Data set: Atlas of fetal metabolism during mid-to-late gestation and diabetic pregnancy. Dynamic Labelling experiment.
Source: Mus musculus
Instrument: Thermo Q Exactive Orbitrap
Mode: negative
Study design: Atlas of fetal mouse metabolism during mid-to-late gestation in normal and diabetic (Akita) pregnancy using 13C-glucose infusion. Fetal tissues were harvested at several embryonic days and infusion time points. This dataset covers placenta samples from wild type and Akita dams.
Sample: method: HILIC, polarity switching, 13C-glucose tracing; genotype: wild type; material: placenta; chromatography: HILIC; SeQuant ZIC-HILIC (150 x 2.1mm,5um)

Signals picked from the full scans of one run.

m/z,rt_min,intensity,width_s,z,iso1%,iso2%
570.7762,16.64,1.3e4,92,-,-,-
325.1836,16.64,1.1e4,165,-,-,-
457.8206,16.64,1.1e4,58,-,-,-
686.7081,16.64,9.0e3,14,-,-,-
386.8458,16.64,8.6e3,17,-,-,-
140.9768,16.70,2.7e5,212,-,-,-
440.8593,16.70,1.2e5,65,-,-,-
184.9665,16.70,6.0e4,216,-,-,-
506.8304,16.70,4.7e4,65,-,-,-
612.7947,16.70,2.9e4,55,-,-,-
368.8825,16.70,1.9e4,92,-,-,-
264.9078,16.70,1.8e4,123,-,-,-
824.7235,16.70,1.3e4,38,-,-,-
198.9355,16.70,1.3e4,152,-,-,-
580.8110,16.70,1.2e4,51,-,-,-
466.9668,16.70,1.1e4,99,-,-,-
534.8131,16.70,9.8e3,51,-,-,-
297.2429,16.70,9.7e3,68,-,-,-
224.9149,16.75,3.4e4,165,-,-,-
210.0798,16.75,1.6e4,122,-,-,-
548.7946,16.75,1.1e4,92,-,-,-
246.8972,16.75,1.1e4,51,-,-,-
326.9170,16.75,1.0e4,44,-,-,-
331.8929,16.75,1.0e4,37,-,-,-
125.8989,16.75,9.4e3,58,-,-,-
335.8821,16.75,9.2e3,37,-,-,-
171.9592,16.81,1.1e5,116,-,-,-
286.9245,16.81,3.2e4,68,-,-,-
229.9343,16.81,2.5e4,102,-,-,-
604.7638,16.81,1.9e4,155,-,-,-
291.1994,16.81,1.6e4,275,-,-,-
424.8346,16.81,1.4e4,37,-,-,-
295.9062,16.81,1.2e4,51,-,-,-
670.7354,16.81,1.1e4,99,-,-,-
103.0387,16.81,9.9e3,133,-,-,-
166.9561,16.87,2.8e4,212,-,-,-
233.9233,16.87,2.1e4,239,-,-,-
253.9264,16.87,1.9e4,95,-,-,-
629.9023,16.87,1.7e4,95,-,-,-
234.9206,16.87,1.2e4,119,-,-,-
